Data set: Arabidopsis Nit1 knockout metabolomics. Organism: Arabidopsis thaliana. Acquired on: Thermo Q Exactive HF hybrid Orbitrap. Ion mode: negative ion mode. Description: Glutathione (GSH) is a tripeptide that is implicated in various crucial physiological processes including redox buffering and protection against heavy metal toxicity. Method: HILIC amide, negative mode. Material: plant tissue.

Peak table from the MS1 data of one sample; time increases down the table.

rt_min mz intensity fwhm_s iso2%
10.01 323.9296 5.2e5 5 -
10.01 148.9680 4.8e5 6 -
10.01 165.9391 4.5e5 6 -
10.01 310.9335 2.6e5 6 -
10.01 164.9631 2.6e5 6 -
10.01 324.1052 1.9e5 3 -
10.04 112.9844 4.1e5 12 -
10.05 182.9294 1.4e6 7 43
10.05 133.0131 5.4e5 2 -
10.05 223.9115 2.7e5 8 -
10.06 164.9341 4.4e5 5 15
10.06 98.9546 3.1e5 2 -
10.06 278.9155 2.3e5 4 -
10.06 116.9274 2.0e5 12 -
10.08 209.9368 3.8e5 8 -
10.08 98.9547 2.6e5 4 -
10.09 215.8798 3.6e5 7 -
10.09 186.8634 2.9e5 6 -
10.09 188.8605 2.2e5 6 -
10.10 128.0342 1.9e6 13 -
10.10 214.8795 1.8e6 6 -
10.10 241.8988 1.3e6 5 -
10.10 240.9020 1.2e6 7 -
10.10 213.8827 1.1e6 7 -
10.10 243.8992 8.6e5 5 -
10.10 187.8603 8.4e5 5 -
10.10 101.0232 6.0e5 14 -
10.10 189.8574 5.4e5 6 17
10.10 216.8761 4.8e5 5 16
10.10 197.8517 4.7e5 5 -
10.10 195.8546 4.1e5 5 -
10.10 245.8947 2.8e5 5 -
10.10 209.8920 2.7e5 6 -
10.10 210.0035 2.7e5 7 16
10.10 170.8324 2.4e5 4 -
10.10 199.8493 2.3e5 5 -
10.10 168.8862 2.3e5 6 -
10.10 132.0291 2.0e5 15 -
10.12 133.0132 1.0e6 5 -
10.12 254.0154 4.0e5 8 -
10.12 165.0395 3.4e5 11 -
10.13 611.1456 5.3e5 2 -
10.14 129.9353 1.8e5 11 -
10.15 305.9267 1.4e6 2 -
10.16 698.7825 2.5e5 4 -
10.16 303.4543 2.5e5 3 -
10.17 629.8100 1.5e6 4 26
10.17 118.9651 1.5e6 6 -
10.17 568.8237 1.3e6 5 -
10.17 76.2295 1.2e6 5 -
10.17 241.0118 1.2e6 2 -
10.17 312.9044 8.6e5 4 -
10.17 824.7474 8.4e5 7 -
10.17 388.9756 8.1e5 2 -
10.17 322.9076 6.7e5 8 -
10.17 759.7686 6.4e5 6 -
10.17 177.8158 4.8e5 4 -
10.17 565.3324 4.8e5 6 -
10.17 430.9519 4.1e5 2 -
10.17 442.8613 4.0e5 3 -
10.17 108.7201 3.6e5 5 -
10.17 76.2282 2.3e6 6 -
10.17 499.8515 2.0e6 4 16
10.17 418.8947 1.6e6 7 -
10.17 182.9451 1.2e6 7 -
10.17 565.0481 1.1e6 2 -
10.17 649.0011 7.6e5 2 -
10.17 290.9338 7.4e5 7 -
10.17 108.7178 6.1e5 6 -
10.17 174.3197 5.8e5 5 -
10.17 175.5932 5.8e5 3 -
10.17 500.3533 5.6e5 2 -
10.17 172.1621 4.3e5 5 -
10.17 62.7592 4.3e5 6 -
10.17 472.9279 3.8e5 2 -
10.17 195.9385 3.3e5 2 -
10.17 700.7449 3.2e5 2 -
10.17 306.3849 2.8e5 2 -
10.17 508.3465 2.6e5 4 -
10.17 102.9700 2.5e5 3 -
10.18 570.7867 1.9e6 3 -
10.18 98.9546 7.4e5 3 -
10.18 325.8973 6.5e5 6 -
10.18 177.9511 6.3e5 7 -
10.18 86.9751 6.2e5 5 -
10.18 567.8081 5.3e5 2 -
10.18 502.8301 4.9e5 2 -
10.18 632.7881 4.2e5 2 -
10.18 228.9136 4.2e5 2 -
10.18 150.9530 4.0e5 7 -
10.18 174.3230 3.8e5 2 -
10.18 437.8504 3.6e5 3 -
10.18 444.8221 2.8e5 2 -
10.19 289.9380 7.7e5 8 -
10.19 581.8206 5.8e5 8 -
10.19 323.9088 2.9e5 8 -
10.19 695.2911 2.5e5 4 -
10.20 630.3115 5.2e5 6 -
10.20 174.9991 2.4e6 5 -
10.20 309.9102 5.0e5 6 -
10.20 420.8920 1.8e5 6 -
10.21 235.9258 4.7e5 11 -
10.21 548.8529 3.9e5 5 -
10.21 419.8968 3.4e5 6 -
10.21 164.9264 3.3e5 12 -
10.21 696.7876 3.0e5 5 -
10.21 163.9504 1.8e5 6 -
10.22 174.9481 2.0e6 5 -
10.23 372.9014 3.0e5 8 -
10.23 502.8598 2.0e5 6 -
10.23 294.8851 1.9e5 7 -
10.24 242.9434 2.8e5 13 -
10.25 172.1641 1.9e5 4 -
10.26 174.9098 4.8e5 3 -
10.26 177.8174 2.3e5 8 -
10.27 174.9755 2.4e5 6 -
10.28 174.3213 4.0e5 4 -
10.28 175.5925 3.9e5 3 -
10.29 222.8987 3.3e5 5 -
10.29 304.8980 2.2e5 2 -
10.29 207.9306 1.9e5 8 -
10.29 304.9826 1.9e5 4 -
10.29 115.9196 1.8e5 12 -
10.32 206.9722 7.9e5 13 -
10.32 100.9324 4.4e5 7 -
10.32 173.9256 3.3e5 17 -
10.32 178.9769 2.8e5 12 -
10.33 174.9147 6.5e5 4 -
10.34 101.0231 5.1e5 2 -
10.34 100.9324 3.8e5 3 -
10.37 129.9352 2.5e5 14 -
10.38 91.0024 1.9e6 8 -
10.42 322.9169 7.5e5 19 -
10.42 175.9677 3.0e5 18 -
10.42 225.8971 2.9e5 13 -
10.42 207.9181 2.3e5 15 -
10.43 338.8945 8.4e5 32 -
10.44 112.9844 4.1e5 4 -
10.44 96.9684 2.3e5 13 -
10.45 133.0131 2.9e5 7 -
10.45 100.9324 2.4e5 3 -
10.45 215.8681 2.1e5 21 -
10.48 174.9994 1.8e5 3 -
10.49 174.9137 2.0e5 5 -
10.51 306.9393 2.1e5 16 -
10.55 174.9481 1.8e5 8 -
10.59 146.9605 6.1e5 4 -
10.61 192.9583 1.0e6 21 -
10.61 197.8893 8.2e5 32 -
10.61 199.8863 2.7e5 29 -
10.61 132.8668 2.3e5 20 -
10.61 229.9193 2.0e5 27 -
10.61 223.9118 1.8e5 15 -
10.62 112.9844 4.8e5 2 -
10.63 91.0024 2.0e6 16 -
10.64 160.8411 4.4e5 10 -
10.64 153.8990 2.8e5 29 -
10.70 96.9684 2.5e5 21 -
10.72 170.8325 5.9e5 25 -
10.72 160.8411 5.3e5 14 -
10.72 112.9844 4.6e5 5 -
10.72 162.8382 4.6e5 33 -
10.72 168.8355 4.3e5 22 -
10.73 91.0024 1.9e6 5 -
10.79 195.8546 9.9e5 59 -
10.79 211.9463 4.1e5 33 -
10.79 213.8827 4.0e5 38 -
10.79 172.8294 3.0e5 25 -
10.79 132.8668 2.6e5 6 -
10.79 201.8474 2.4e5 59 -
10.80 112.9845 4.9e5 5 -
10.82 199.8493 6.1e5 58 -
10.82 112.9845 5.0e5 2 -
10.84 210.9495 3.8e5 37 -
10.86 112.9844 5.3e5 4 -
10.86 132.8668 2.2e5 3 -
10.90 189.8574 2.3e6 136 17
10.90 197.8516 1.2e6 59 -
10.90 146.9377 3.2e5 26 -
10.93 133.0131 4.1e5 2 -
10.97 112.9844 5.2e5 7 -
10.97 133.0132 4.9e5 6 -
10.98 224.9085 1.2e6 71 -
10.98 132.8667 2.7e5 8 -
10.98 96.9684 2.7e5 11 -
10.98 180.9182 2.0e5 53 -
11.01 96.9684 2.7e5 2 -
11.02 146.9376 3.5e5 7 -
11.06 141.8670 3.9e5 30 -
11.06 143.8641 2.6e5 126 -
11.06 240.9020 8.2e5 138 -
11.06 101.0232 6.8e5 5 -
11.06 112.9844 5.0e5 7 -
11.06 132.8668 2.5e5 7 -
11.06 103.9188 1.9e5 13 -
11.10 222.8739 4.7e5 76 -
11.10 224.8709 4.3e5 78 -
11.10 185.8650 2.5e5 132 -
11.11 122.8931 2.6e5 4 -
11.13 103.9188 2.4e5 6 -
11.14 96.9684 2.6e5 10 -
11.19 96.9684 2.8e5 13 -
11.26 132.8667 2.7e5 9 -
11.27 141.8670 3.7e5 114 -
11.28 103.9188 2.6e5 6 -
11.35 146.9376 4.7e5 15 -
11.37 91.0024 1.9e6 38 -
11.39 112.9844 5.6e5 4 -
11.39 215.8804 2.9e5 123 -
11.39 103.9188 2.8e5 6 -
11.42 101.0232 6.8e5 22 -
11.42 103.9188 2.6e5 5 -
11.42 226.8693 2.0e5 73 -
11.43 133.0131 3.9e5 7 -
11.49 101.0232 6.6e5 14 -
11.54 112.9844 5.6e5 6 -
11.54 103.9187 3.0e5 2 -
11.57 180.9727 1.0e6 33 -
11.57 96.9684 2.8e5 8 -
11.57 256.9551 2.7e5 48 -
11.57 230.9557 2.2e5 48 -
11.59 103.9188 3.4e5 12 -
11.59 132.8668 2.9e5 10 -
11.60 146.9376 4.6e5 22 -
11.60 133.0132 4.2e5 4 -
11.62 112.9844 5.3e5 7 -
11.62 206.9723 5.1e5 37 -
11.62 152.9776 2.5e5 33 -
11.63 190.9278 5.2e5 93 -
11.68 133.0131 4.4e5 3 -
11.70 239.9035 1.4e6 91 -
11.70 149.9118 1.9e5 90 -
11.70 191.0191 1.8e6 163 -
11.70 112.9844 5.7e5 4 -
11.71 101.0232 6.4e5 9 -
11.71 170.8833 5.2e5 115 -
11.71 186.8970 3.6e5 120 -
11.72 178.9770 7.4e5 38 -
11.74 133.0131 4.4e5 5 -
11.74 154.9732 2.9e5 35 -
11.78 103.9188 3.4e5 13 -
11.79 60.4743 2.3e5 95 -
11.84 133.0131 4.9e5 8 -
11.84 213.9162 2.9e5 90 -
11.86 91.0024 2.0e6 15 -
11.89 134.8640 2.0e5 151 -
11.95 101.0232 6.1e5 6 -
11.95 132.8667 2.8e5 5 -
11.95 87.0075 1.9e5 104 -
11.95 212.8843 7.8e5 115 -
11.95 193.9101 2.1e5 73 -
11.99 101.0232 6.0e5 2 -
11.99 103.9188 3.2e5 7 -
11.99 132.8667 3.0e5 8 -
12.02 112.9844 5.5e5 8 -
12.06 133.0131 5.5e5 12 -
12.09 96.9684 2.3e5 17 -
12.10 91.0024 1.9e6 7 -
12.11 103.9188 3.1e5 5 -
12.11 275.9973 2.8e5 99 -
12.12 168.8862 1.7e6 115 1
12.12 122.8929 3.6e5 21 -
12.12 132.8667 2.6e5 2 -
12.19 133.0131 5.3e5 7 -
12.19 91.0024 2.0e6 14 -
12.19 112.9844 5.4e5 4 -
12.23 112.9844 5.6e5 3 -
12.23 103.9188 2.8e5 7 -
12.24 101.0232 6.1e5 46 -
12.27 112.9844 5.6e5 5 -
12.29 133.0134 4.8e5 3 -
12.33 89.0231 1.8e5 24 -
12.34 96.9684 1.9e5 13 -
12.43 103.9188 2.3e5 5 -
12.45 132.8667 2.2e5 4 -
12.48 112.9844 5.5e5 6 -
12.50 129.9747 2.1e5 43 -
12.55 132.8668 2.6e5 6 -
12.57 91.0024 2.0e6 7 -
12.64 132.8668 2.2e5 6 -
12.64 103.9188 1.8e5 4 -
12.65 395.8819 2.3e5 69 -
12.70 112.9845 5.4e5 5 -
12.77 132.8668 2.3e5 8 -
12.85 101.0232 4.8e5 25 -
12.86 132.8668 2.0e5 10 -
12.89 91.0024 2.0e6 43 -
12.89 129.9747 2.2e5 25 -
13.03 129.9747 2.2e5 34 -
13.03 119.9458 2.0e5 10 -
13.08 132.8667 2.1e5 5 -
13.11 243.8991 2.0e6 115 -
13.11 245.8947 8.2e5 142 -
13.13 133.0132 6.7e5 31 -
13.15 119.9458 2.1e5 11 -
13.17 162.9390 3.2e5 43 -
13.26 100.9324 1.8e5 9 -
13.27 162.9390 3.3e5 7 -
13.28 101.0232 3.7e5 3 -
13.30 119.9458 2.1e5 4 -
13.34 162.9390 3.9e5 2 -
13.38 91.0024 1.9e6 6 -
13.40 162.9390 3.7e5 5 -
13.41 119.9458 2.2e5 4 -
13.46 116.9273 1.8e5 2 -
13.48 91.0024 1.9e6 8 -
13.49 162.9390 3.8e5 3 -
13.50 100.9324 2.1e5 6 -
13.51 119.9458 2.0e5 6 -
13.53 129.9747 1.9e5 1 -
13.55 119.9458 2.2e5 2 -
13.55 129.9747 1.8e5 2 -
13.56 231.9433 1.5e6 94 -
13.56 316.9212 8.5e5 82 -
13.56 401.8990 5.6e5 70 -
13.56 101.0232 4.0e5 6 -
13.56 486.8768 2.3e5 68 -
13.56 148.9692 1.9e5 108 -
13.57 417.8731 2.6e5 67 -
13.57 332.8953 2.0e5 77 -
13.57 116.9274 1.9e5 9 -
13.60 100.9324 2.3e5 3 -
13.61 91.0024 2.0e6 9 -
13.61 119.9458 2.2e5 4 -
13.65 133.0132 5.8e5 17 -
13.65 119.9458 2.1e5 4 -
13.71 116.9274 2.0e5 6 -
13.72 129.9747 1.8e5 18 -
13.74 116.9274 2.0e5 2 -
13.76 119.9460 2.4e5 3 -
13.79 100.9325 2.7e5 4 -
13.80 116.9274 2.2e5 5 -
13.82 100.9324 3.0e5 4 -
13.82 91.0024 1.9e6 16 -
13.84 119.9458 2.4e5 6 -
13.88 116.9274 2.2e5 5 -
13.89 133.0131 5.1e5 8 -
13.94 101.0232 3.6e5 29 -
13.97 100.9324 3.5e5 9 -
13.97 116.9274 2.3e5 5 -
14.00 129.9747 1.8e5 16 -
14.00 133.0132 4.7e5 11 -
14.00 119.9458 2.6e5 2 -
14.03 119.9458 3.0e5 6 -
14.03 91.0024 1.9e6 5 -
14.05 116.9274 2.6e5 4 -
14.06 100.9324 4.0e5 6 -
14.06 162.9390 5.5e5 34 -
14.08 100.9324 4.4e5 3 -
14.09 91.0024 2.0e6 4 -
14.09 116.9276 2.6e5 2 -
14.12 161.9127 2.2e5 58 -
14.15 100.9324 5.4e5 5 -
14.18 116.9276 2.9e5 2 -
14.18 134.8938 2.6e5 3 -
14.19 116.9274 3.5e5 4 -
14.21 162.9390 6.7e5 45 -
14.21 161.9127 2.5e5 5 -
14.23 91.0024 1.9e6 6 -
14.25 161.9127 2.7e5 27 -
14.27 116.9274 3.7e5 4 -
14.27 119.9460 3.7e5 2 -
14.28 91.0025 1.9e6 2 -
14.29 91.0024 1.9e6 2 -
14.30 133.0132 4.6e5 8 -
14.32 116.9273 3.8e5 1 -
14.33 144.9225 2.5e5 15 -
14.34 91.0024 1.9e6 3 -
14.35 116.9274 4.2e5 3 -
14.36 119.9458 4.7e5 3 -
14.37 116.9274 4.2e5 1 -
14.37 115.9195 3.0e5 9 -
14.39 91.0024 1.8e6 2 -
14.40 134.8936 3.9e5 14 -
14.40 115.9195 3.4e5 2 -
14.41 144.9225 3.2e5 4 -
14.42 134.8936 4.4e5 12 -
14.43 116.9274 4.8e5 6 -
14.46 91.0024 1.8e6 4 -
14.46 121.9429 2.0e5 1 -
14.47 100.9324 1.3e6 17 -
14.47 119.9458 6.7e5 7 -
14.47 133.0132 5.3e5 11 -
14.47 101.0232 2.9e5 7 -
14.47 121.9429 2.6e5 1 -
14.48 91.0024 1.7e6 1 -
14.51 119.9458 6.7e5 3 -
14.51 121.9429 2.1e5 2 -
14.52 91.0024 1.8e6 4 -
14.57 116.9274 4.2e5 1 -
14.60 119.9458 7.5e5 4 -
14.60 133.0132 5.3e5 9 -
14.60 115.9196 5.1e5 13 -
14.60 116.9274 4.7e5 2 -
14.62 116.9274 4.4e5 1 -
14.65 121.9429 3.0e5 4 -
14.65 101.9325 2.0e5 7 -
14.67 100.9324 1.7e6 19 -
14.67 119.9458 8.8e5 12 -
14.67 144.9225 5.2e5 19 -
